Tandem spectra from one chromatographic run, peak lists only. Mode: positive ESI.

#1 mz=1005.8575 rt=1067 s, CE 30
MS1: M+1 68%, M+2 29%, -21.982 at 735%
1) MZ=75.0179|INT=16
2) MZ=76.8960|INT=15
3) MZ=102.0446|INT=16
4) MZ=107.0089|INT=24
5) MZ=127.9408|INT=18
6) MZ=174.0574|INT=17
7) MZ=262.9086|INT=19
8) MZ=302.7857|INT=26
9) MZ=312.0339|INT=16
10) MZ=352.3592|INT=18
11) MZ=593.7141|INT=16
12) MZ=634.2499|INT=18
13) MZ=684.5361|INT=22
14) MZ=705.5859|INT=78
15) MZ=795.4193|INT=20
16) MZ=861.8094|INT=19
17) MZ=1005.8568|INT=100

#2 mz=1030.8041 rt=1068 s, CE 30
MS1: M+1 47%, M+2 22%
1) MZ=89.9770|INT=48
2) MZ=109.0832|INT=42
3) MZ=134.1347|INT=37
4) MZ=163.1490|INT=39
5) MZ=286.2183|INT=47
6) MZ=292.2513|INT=38
7) MZ=302.7874|INT=54
8) MZ=339.2881|INT=74
9) MZ=384.3241|INT=100
10) MZ=385.3271|INT=85
11) MZ=386.3325|INT=42
12) MZ=396.9038|INT=40
13) MZ=402.3552|INT=47
14) MZ=446.9402|INT=45
15) MZ=577.5172|INT=75

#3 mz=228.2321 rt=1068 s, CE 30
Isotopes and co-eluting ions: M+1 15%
1) MZ=78.0069|INT=5
2) MZ=84.9602|INT=8
3) MZ=149.0597|INT=29
4) MZ=201.1645|INT=5
5) MZ=202.0517|INT=5
6) MZ=219.8685|INT=5
7) MZ=228.2317|INT=100

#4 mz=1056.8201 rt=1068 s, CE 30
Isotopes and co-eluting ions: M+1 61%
1) MZ=74.0969|INT=100
2) MZ=80.0394|INT=38
3) MZ=91.0011|INT=40
4) MZ=95.0857|INT=41
5) MZ=302.7931|INT=47
6) MZ=320.6907|INT=38
7) MZ=339.2894|INT=75
8) MZ=374.3607|INT=40
9) MZ=384.3251|INT=70
10) MZ=483.2149|INT=41

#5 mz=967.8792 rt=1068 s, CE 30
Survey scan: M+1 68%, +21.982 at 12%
1) MZ=86.9358|INT=4
2) MZ=105.0701|INT=8
3) MZ=111.8890|INT=4
4) MZ=131.0853|INT=10
5) MZ=177.8976|INT=5
6) MZ=222.1814|INT=5
7) MZ=302.7993|INT=15
8) MZ=355.2994|INT=11
9) MZ=384.3253|INT=100
10) MZ=386.3407|INT=15
11) MZ=401.3513|INT=25
12) MZ=731.9454|INT=6

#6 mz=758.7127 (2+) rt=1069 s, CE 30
1) MZ=118.9771|INT=8
2) MZ=155.9161|INT=8
3) MZ=173.7905|INT=7
4) MZ=184.0733|INT=53
5) MZ=210.5101|INT=100
6) MZ=225.0421|INT=11
7) MZ=247.9606|INT=7
8) MZ=251.5348|INT=8
9) MZ=298.1661|INT=8
10) MZ=299.0610|INT=25
11) MZ=302.7897|INT=30
12) MZ=359.0263|INT=13
13) MZ=375.7714|INT=9
14) MZ=384.3270|INT=13
15) MZ=386.3410|INT=17
16) MZ=401.3519|INT=14
17) MZ=461.4487|INT=8

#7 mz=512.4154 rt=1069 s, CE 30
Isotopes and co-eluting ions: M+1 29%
1) MZ=51.9378|INT=29
2) MZ=89.0448|INT=29
3) MZ=89.0601|INT=62
4) MZ=133.0858|INT=49
5) MZ=167.8044|INT=33
6) MZ=215.2389|INT=100
7) MZ=246.9488|INT=34
8) MZ=292.1982|INT=36
9) MZ=315.3170|INT=33
10) MZ=359.3865|INT=36
11) MZ=402.9563|INT=36

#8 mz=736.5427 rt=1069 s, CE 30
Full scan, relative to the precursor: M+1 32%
1) MZ=74.0970|INT=100
2) MZ=115.0103|INT=14
3) MZ=140.8877|INT=16
4) MZ=214.1371|INT=66
5) MZ=243.1497|INT=15
6) MZ=701.7397|INT=16

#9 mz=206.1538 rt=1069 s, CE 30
1) MZ=73.0289|INT=8
2) MZ=74.9841|INT=6
3) MZ=97.0065|INT=7
4) MZ=146.1716|INT=8
5) MZ=160.0968|INT=10
6) MZ=172.8092|INT=6
7) MZ=183.0378|INT=6
8) MZ=206.1538|INT=100

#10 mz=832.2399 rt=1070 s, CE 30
1) MZ=84.8856|INT=44
2) MZ=99.0484|INT=40
3) MZ=106.9210|INT=43
4) MZ=164.1551|INT=40
5) MZ=184.0728|INT=77
6) MZ=239.0936|INT=52
7) MZ=302.7891|INT=70
8) MZ=332.6961|INT=44
9) MZ=355.0692|INT=100

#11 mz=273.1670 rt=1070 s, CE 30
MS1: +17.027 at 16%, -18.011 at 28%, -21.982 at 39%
1) MZ=54.9786|INT=15
2) MZ=166.1274|INT=12
3) MZ=255.1735|INT=39
4) MZ=273.1666|INT=100

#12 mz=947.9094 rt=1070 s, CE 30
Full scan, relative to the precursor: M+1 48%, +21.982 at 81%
1) MZ=93.9728|INT=15
2) MZ=100.1123|INT=43
3) MZ=130.9769|INT=16
4) MZ=263.7394|INT=16
5) MZ=302.7985|INT=55
6) MZ=381.3822|INT=100
7) MZ=383.3982|INT=25
8) MZ=467.4337|INT=17
9) MZ=526.4549|INT=19
10) MZ=529.1966|INT=17
11) MZ=645.6295|INT=33
12) MZ=675.5172|INT=20
13) MZ=699.9529|INT=21
14) MZ=761.6551|INT=20
15) MZ=788.6602|INT=17
16) MZ=826.1108|INT=18

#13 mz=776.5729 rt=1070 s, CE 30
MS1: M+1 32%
1) MZ=67.0432|INT=27
2) MZ=74.0969|INT=38
3) MZ=94.1052|INT=25
4) MZ=106.9680|INT=26
5) MZ=112.9250|INT=24
6) MZ=142.9649|INT=26
7) MZ=148.9911|INT=26
8) MZ=184.0732|INT=100
9) MZ=193.8697|INT=27
10) MZ=214.0518|INT=29
11) MZ=227.8137|INT=30
12) MZ=302.7884|INT=91
13) MZ=442.8138|INT=30
14) MZ=659.9106|INT=37

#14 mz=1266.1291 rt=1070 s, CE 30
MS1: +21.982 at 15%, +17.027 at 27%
1) MZ=105.0698|INT=5
2) MZ=131.0849|INT=4
3) MZ=181.8851|INT=4
4) MZ=260.1610|INT=4
5) MZ=302.7810|INT=16
6) MZ=302.8026|INT=14
7) MZ=355.2978|INT=10
8) MZ=362.0557|INT=4
9) MZ=372.0298|INT=5
10) MZ=378.4531|INT=4
11) MZ=384.3253|INT=100
12) MZ=401.3522|INT=34
13) MZ=441.0901|INT=4
14) MZ=488.0077|INT=6
15) MZ=548.2028|INT=4
16) MZ=710.9236|INT=8
17) MZ=710.9852|INT=9
18) MZ=756.8487|INT=5
19) MZ=903.8774|INT=5
20) MZ=953.6955|INT=5

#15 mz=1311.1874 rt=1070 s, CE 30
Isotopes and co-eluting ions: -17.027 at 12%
1) MZ=106.8960|INT=7
2) MZ=107.9368|INT=7
3) MZ=108.0139|INT=6
4) MZ=118.9942|INT=7
5) MZ=128.8632|INT=6
6) MZ=131.0853|INT=11
7) MZ=195.0484|INT=8
8) MZ=217.2532|INT=9
9) MZ=218.7442|INT=7
10) MZ=302.7894|INT=52
11) MZ=384.3257|INT=100
12) MZ=401.3524|INT=44
13) MZ=708.5208|INT=13
14) MZ=708.5829|INT=8
15) MZ=939.9684|INT=8
16) MZ=992.7404|INT=8
17) MZ=1057.6023|INT=8
18) MZ=1269.7186|INT=9

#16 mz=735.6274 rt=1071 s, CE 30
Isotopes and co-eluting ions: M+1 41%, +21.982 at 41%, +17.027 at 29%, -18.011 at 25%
1) MZ=62.9737|INT=42
2) MZ=83.0785|INT=44
3) MZ=158.1959|INT=42
4) MZ=184.0734|INT=78
5) MZ=213.0634|INT=54
6) MZ=302.7814|INT=95
7) MZ=302.8014|INT=100
8) MZ=321.3950|INT=48
9) MZ=350.2160|INT=51
10) MZ=353.2104|INT=97
11) MZ=443.3852|INT=45
12) MZ=499.9809|INT=53
13) MZ=554.7806|INT=53

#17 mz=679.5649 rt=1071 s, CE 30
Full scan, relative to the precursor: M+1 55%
1) MZ=51.8961|INT=68
2) MZ=69.9388|INT=62
3) MZ=83.0806|INT=64
4) MZ=136.9057|INT=57
5) MZ=237.9450|INT=73
6) MZ=381.3821|INT=77
7) MZ=397.3781|INT=100
8) MZ=467.9931|INT=64
9) MZ=497.4668|INT=72
10) MZ=520.2202|INT=71
11) MZ=549.4109|INT=66
12) MZ=555.8246|INT=76
13) MZ=679.5660|INT=86

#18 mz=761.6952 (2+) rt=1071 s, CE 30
1) MZ=184.0731|INT=100
2) MZ=185.0765|INT=7
3) MZ=194.9366|INT=7
4) MZ=214.6910|INT=7
5) MZ=221.8290|INT=8
6) MZ=229.9068|INT=8
7) MZ=302.7948|INT=44
8) MZ=323.7315|INT=6
9) MZ=384.3260|INT=17
10) MZ=385.3291|INT=21
11) MZ=401.3528|INT=13
12) MZ=526.9705|INT=9
13) MZ=583.4510|INT=8
14) MZ=709.8586|INT=12
15) MZ=1184.0226|INT=8
16) MZ=1373.2987|INT=9

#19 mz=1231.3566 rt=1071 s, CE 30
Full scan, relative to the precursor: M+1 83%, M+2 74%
1) MZ=110.8797|INT=59
2) MZ=136.0497|INT=59
3) MZ=151.9566|INT=65
4) MZ=302.7711|INT=49
5) MZ=302.7832|INT=100
6) MZ=302.7998|INT=58
7) MZ=332.3813|INT=60
8) MZ=387.2701|INT=64
9) MZ=467.0858|INT=58
10) MZ=484.8499|INT=65
11) MZ=560.8116|INT=67
12) MZ=599.2415|INT=64
13) MZ=601.9434|INT=71
14) MZ=923.5533|INT=70
15) MZ=1115.5515|INT=64

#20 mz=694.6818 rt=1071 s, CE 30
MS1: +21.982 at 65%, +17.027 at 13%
1) MZ=50.9977|INT=16
2) MZ=51.9388|INT=14
3) MZ=62.0028|INT=14
4) MZ=136.8784|INT=15
5) MZ=147.0041|INT=14
6) MZ=201.1509|INT=16
7) MZ=235.1017|INT=18
8) MZ=264.2679|INT=100
9) MZ=302.7971|INT=74
10) MZ=347.0036|INT=18
11) MZ=495.2652|INT=20
12) MZ=641.3090|INT=18

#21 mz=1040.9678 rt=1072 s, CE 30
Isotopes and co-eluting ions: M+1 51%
1) MZ=74.0784|INT=33
2) MZ=74.0969|INT=83
3) MZ=99.0390|INT=27
4) MZ=152.9614|INT=29
5) MZ=176.0444|INT=38
6) MZ=302.7859|INT=100
7) MZ=321.0217|INT=37
8) MZ=538.6171|INT=41
9) MZ=601.2880|INT=35
10) MZ=698.4860|INT=35
11) MZ=705.8984|INT=36
12) MZ=1006.6119|INT=42

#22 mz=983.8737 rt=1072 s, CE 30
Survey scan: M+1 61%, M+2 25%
1) MZ=105.0699|INT=5
2) MZ=131.0855|INT=3
3) MZ=174.1993|INT=2
4) MZ=210.9468|INT=23
5) MZ=235.0716|INT=2
6) MZ=292.8228|INT=2
7) MZ=302.7809|INT=3
8) MZ=302.7992|INT=5
9) MZ=316.9269|INT=3
10) MZ=355.2986|INT=13
11) MZ=362.1596|INT=2
12) MZ=367.2987|INT=4
13) MZ=384.3249|INT=100
14) MZ=392.3518|INT=3
15) MZ=401.3521|INT=28
16) MZ=675.7068|INT=3
17) MZ=896.3994|INT=3

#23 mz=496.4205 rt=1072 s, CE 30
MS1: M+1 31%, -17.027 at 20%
1) MZ=61.9863|INT=31
2) MZ=85.9594|INT=32
3) MZ=89.0601|INT=69
4) MZ=176.1684|INT=28
5) MZ=182.1981|INT=33
6) MZ=215.0010|INT=100
7) MZ=302.7963|INT=45

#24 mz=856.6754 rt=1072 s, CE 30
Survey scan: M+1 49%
1) MZ=68.9777|INT=17
2) MZ=89.9112|INT=18
3) MZ=131.9634|INT=18
4) MZ=135.9290|INT=19
5) MZ=184.0731|INT=27
6) MZ=259.8987|INT=23
7) MZ=294.0187|INT=19
8) MZ=302.7909|INT=100
9) MZ=334.0509|INT=24
10) MZ=343.2363|INT=19
11) MZ=386.2794|INT=20
12) MZ=408.8438|INT=23
13) MZ=482.2333|INT=20
14) MZ=610.1552|INT=21
15) MZ=628.1653|INT=25
16) MZ=702.8960|INT=30
17) MZ=771.5582|INT=20

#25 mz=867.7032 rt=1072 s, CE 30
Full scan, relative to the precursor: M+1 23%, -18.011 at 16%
1) MZ=63.9103|INT=36
2) MZ=129.9039|INT=30
3) MZ=143.9028|INT=30
4) MZ=150.8705|INT=30
5) MZ=177.7954|INT=33
6) MZ=190.2419|INT=31
7) MZ=237.9506|INT=33
8) MZ=302.7976|INT=100
9) MZ=330.3126|INT=36
10) MZ=378.2706|INT=32
11) MZ=381.1761|INT=38
12) MZ=405.2376|INT=33
13) MZ=416.2172|INT=30
14) MZ=457.9653|INT=38
15) MZ=573.6119|INT=35
16) MZ=637.3640|INT=35
17) MZ=814.1719|INT=35

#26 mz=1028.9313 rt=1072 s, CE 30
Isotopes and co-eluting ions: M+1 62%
1) MZ=75.9446|INT=4
2) MZ=78.0493|INT=5
3) MZ=212.2656|INT=4
4) MZ=302.7838|INT=9
5) MZ=340.0095|INT=4
6) MZ=347.8842|INT=4
7) MZ=355.2988|INT=8
8) MZ=384.3253|INT=100
9) MZ=385.3272|INT=6
10) MZ=401.3520|INT=45
11) MZ=402.3579|INT=5
12) MZ=716.6496|INT=5
13) MZ=960.8891|INT=5

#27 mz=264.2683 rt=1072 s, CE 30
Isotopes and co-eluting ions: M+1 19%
1) MZ=64.9863|INT=7
2) MZ=69.9683|INT=6
3) MZ=231.2345|INT=7
4) MZ=264.2680|INT=100

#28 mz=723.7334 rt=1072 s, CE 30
1) MZ=69.9629|INT=18
2) MZ=72.0062|INT=18
3) MZ=74.0969|INT=89
4) MZ=85.9071|INT=17
5) MZ=156.0917|INT=21
6) MZ=179.1189|INT=18
7) MZ=243.1686|INT=21
8) MZ=264.2671|INT=24
9) MZ=302.7965|INT=64
10) MZ=400.0411|INT=22
11) MZ=437.8687|INT=19
12) MZ=495.2635|INT=100
13) MZ=551.3289|INT=60

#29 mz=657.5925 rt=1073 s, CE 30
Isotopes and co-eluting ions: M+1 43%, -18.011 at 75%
1) MZ=59.9246|INT=16
2) MZ=60.9050|INT=15
3) MZ=62.0366|INT=15
4) MZ=201.8364|INT=18
5) MZ=231.0308|INT=20
6) MZ=282.7315|INT=18
7) MZ=302.7963|INT=37
8) MZ=332.7657|INT=18
9) MZ=358.3096|INT=100
10) MZ=384.3248|INT=46
11) MZ=554.8705|INT=19

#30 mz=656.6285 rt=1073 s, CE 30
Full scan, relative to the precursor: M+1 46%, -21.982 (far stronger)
1) MZ=90.0848|INT=19
2) MZ=95.9394|INT=16
3) MZ=209.1117|INT=17
4) MZ=300.9041|INT=17
5) MZ=302.7807|INT=65
6) MZ=302.8027|INT=58
7) MZ=466.0469|INT=19
8) MZ=516.0177|INT=17
9) MZ=519.2872|INT=23
10) MZ=643.9277|INT=21
11) MZ=656.6355|INT=100

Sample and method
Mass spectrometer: Thermo Q Exactive HF-X Orbitrap
Method: data-dependent MS2, positive mode
Run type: pooled QC
Run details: material: Hep3B Cells; chromatography: Reversed phase; Thermo Accucore C30 (150 x 2.1mm,2.6um)
Study: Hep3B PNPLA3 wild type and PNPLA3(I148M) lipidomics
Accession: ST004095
